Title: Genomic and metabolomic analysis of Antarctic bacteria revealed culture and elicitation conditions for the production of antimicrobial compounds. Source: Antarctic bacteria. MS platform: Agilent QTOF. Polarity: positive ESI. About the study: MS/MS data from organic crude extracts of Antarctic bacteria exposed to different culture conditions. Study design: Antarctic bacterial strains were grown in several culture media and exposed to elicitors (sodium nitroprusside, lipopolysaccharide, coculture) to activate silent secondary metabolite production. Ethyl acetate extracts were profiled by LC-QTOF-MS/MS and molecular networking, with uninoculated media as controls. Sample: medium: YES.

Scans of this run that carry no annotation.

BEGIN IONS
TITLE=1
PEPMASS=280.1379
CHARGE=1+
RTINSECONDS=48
54.0221 100
121.0259 91
81.0280 89
120.0167 86
93.0136 86
67.0138 62
79.0130 53
119.0091 52
80.9276 46
68.0347 46
107.0118 45
135.0360 41
69.0293 39
92.0066 39
123.0524 38
147.0468 36
82.0215 33
95.0432 33
END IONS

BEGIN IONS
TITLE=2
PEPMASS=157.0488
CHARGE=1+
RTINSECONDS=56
51.0127 100
89.0203 37
67.0047 30
68.0094 29
70.9985 25
65.9973 24
52.9887 24
77.0238 22
97.0110 22
63.0100 14
65.0238 11
101.0153 9
117.0374 6
103.0317 5
52.0155 3
END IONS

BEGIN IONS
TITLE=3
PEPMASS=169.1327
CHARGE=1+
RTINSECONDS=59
63.0175 100
70.0571 71
166.0412 66
57.9756 28
51.0196 24
75.0152 23
70.0222 20
89.0299 18
87.0164 15
56.0418 15
68.9737 6
64.0241 5
63.8894 4
115.0308 3
END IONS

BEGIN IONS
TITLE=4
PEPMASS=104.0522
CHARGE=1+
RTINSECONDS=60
50.0080 100
51.0136 70
74.9985 38
56.0399 21
57.9743 19
63.0129 13
70.9810 13
END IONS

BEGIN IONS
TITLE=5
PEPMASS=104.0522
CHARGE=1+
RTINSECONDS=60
50.0141 100
54.0321 20
51.0196 13
74.0122 8
END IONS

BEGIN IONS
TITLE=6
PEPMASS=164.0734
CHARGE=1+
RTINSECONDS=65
65.0310 100
66.0116 90
95.0249 65
80.0385 61
51.0158 53
50.0072 47
68.0353 44
63.0164 42
67.0077 33
52.9927 33
52.0118 33
53.0314 32
67.0330 28
89.0265 28
54.0252 24
52.0183 23
94.0536 22
74.0071 21
END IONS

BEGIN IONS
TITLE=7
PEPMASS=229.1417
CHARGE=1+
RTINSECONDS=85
55.0478 100
65.0331 84
77.0330 77
53.0344 54
55.0348 39
127.0439 37
52.0264 34
102.0361 29
66.0286 27
126.9532 26
78.0373 26
103.9400 25
175.0346 20
93.0599 20
117.0464 20
75.0160 18
54.0305 18
116.0515 17
END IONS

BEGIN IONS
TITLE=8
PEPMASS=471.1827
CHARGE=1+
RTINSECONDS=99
169.0686 100
77.0353 91
307.1008 81
119.0480 78
121.0710 77
336.0970 73
108.0396 70
252.0640 64
86.0623 63
65.0223 56
96.0441 56
146.0592 55
159.0479 53
224.1125 52
217.0578 52
248.1207 51
311.0735 50
343.1792 50
END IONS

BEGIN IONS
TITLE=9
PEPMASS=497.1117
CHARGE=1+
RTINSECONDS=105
189.0686 100
169.0749 81
217.0622 75
105.0322 67
77.0383 42
273.0549 23
190.0708 20
218.0663 13
168.0646 11
245.0561 11
115.0533 9
57.0700 8
70.0617 8
201.0670 7
170.0781 7
329.0407 6
301.0437 6
274.0594 5
END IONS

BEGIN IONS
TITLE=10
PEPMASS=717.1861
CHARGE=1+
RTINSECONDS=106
600.1489 100
585.1422 72
526.1273 64
587.1388 62
599.1500 59
602.1478 57
601.1541 55
541.1318 48
598.1460 37
586.1411 35
527.1328 32
540.1365 32
528.1280 31
588.1425 26
543.1351 25
539.1390 23
659.1570 23
542.1366 20
END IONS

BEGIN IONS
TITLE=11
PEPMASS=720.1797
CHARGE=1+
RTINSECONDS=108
602.1495 100
543.1323 60
603.1501 40
661.1600 21
601.1359 13
544.1367 12
589.1400 10
604.1508 9
530.1291 9
662.1644 9
529.1226 7
542.1342 5
588.1392 5
484.1193 4
545.1354 3
528.1069 3
483.1052 3
590.1241 3
END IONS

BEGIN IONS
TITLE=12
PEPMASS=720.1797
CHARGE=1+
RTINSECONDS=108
602.1486 100
543.1345 54
603.1477 34
589.1411 23
661.1541 23
484.1181 16
544.1411 15
529.1202 15
530.1292 13
601.1462 13
588.1389 11
542.1284 10
663.1601 9
662.1481 8
531.1284 7
590.1284 7
647.1479 6
604.1478 6
END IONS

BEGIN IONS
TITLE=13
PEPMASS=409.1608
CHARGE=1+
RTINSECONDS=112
182.0598 100
169.0546 57
168.0478 46
67.0460 43
57.0639 37
79.0424 34
170.0616 34
77.0284 29
55.0461 28
105.0209 26
106.0521 24
295.0854 24
201.0674 23
91.0489 23
67.0311 23
161.0477 23
181.0513 22
96.0659 21
END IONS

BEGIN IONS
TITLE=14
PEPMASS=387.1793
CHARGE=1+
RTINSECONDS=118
105.0585 100
77.0297 46
79.0454 45
103.0426 19
106.0602 9
91.0441 6
69.0247 5
51.0162 3
65.0304 3
78.0317 3
93.0594 3
84.0470 2
92.0466 2
70.0591 2
80.0480 2
53.0325 2
55.0123 2
57.0276 1
END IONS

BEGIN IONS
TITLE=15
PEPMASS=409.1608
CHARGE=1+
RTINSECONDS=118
167.0384 100
132.0605 74
204.0669 51
254.0670 48
84.0689 47
141.0557 40
94.0529 40
197.0504 37
292.0850 37
183.0252 31
195.0746 27
271.0674 25
133.9968 23
168.0560 20
252.0471 19
57.0276 18
105.0182 16
269.9972 16
END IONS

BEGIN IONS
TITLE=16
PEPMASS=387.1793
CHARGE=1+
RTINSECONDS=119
105.0581 100
77.0303 45
79.0453 35
103.0426 25
106.0624 12
91.0440 8
78.0326 5
104.0453 5
65.0296 4
53.0310 2
100.0333 2
69.0231 2
134.0012 2
51.0164 2
90.0351 1
211.0804 1
57.0619 1
102.0295 1
END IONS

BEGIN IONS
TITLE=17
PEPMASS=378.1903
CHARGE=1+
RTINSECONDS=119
77.0298 100
150.0385 97
65.0311 76
79.0455 61
78.0381 46
104.0370 35
106.0522 29
132.0302 26
105.0469 22
67.0468 19
121.0132 19
55.0483 15
53.0331 12
93.0217 10
151.0408 9
158.0392 7
80.0488 7
143.0585 7
END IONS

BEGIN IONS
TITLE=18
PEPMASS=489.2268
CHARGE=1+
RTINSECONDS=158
105.0699 100
79.0532 14
77.0382 11
91.0531 7
106.0725 6
103.0540 5
119.0485 4
93.0684 2
80.0557 1
150.0519 1
55.0154 1
END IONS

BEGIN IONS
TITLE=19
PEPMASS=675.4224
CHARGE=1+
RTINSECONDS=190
135.0774 100
91.0585 88
83.0471 78
161.0990 74
168.0811 49
69.0312 45
228.1427 39
51.0227 37
420.1709 37
107.0839 31
133.1001 30
542.3519 24
132.0752 21
163.1060 21
71.0470 16
145.0988 9
101.0285 3
END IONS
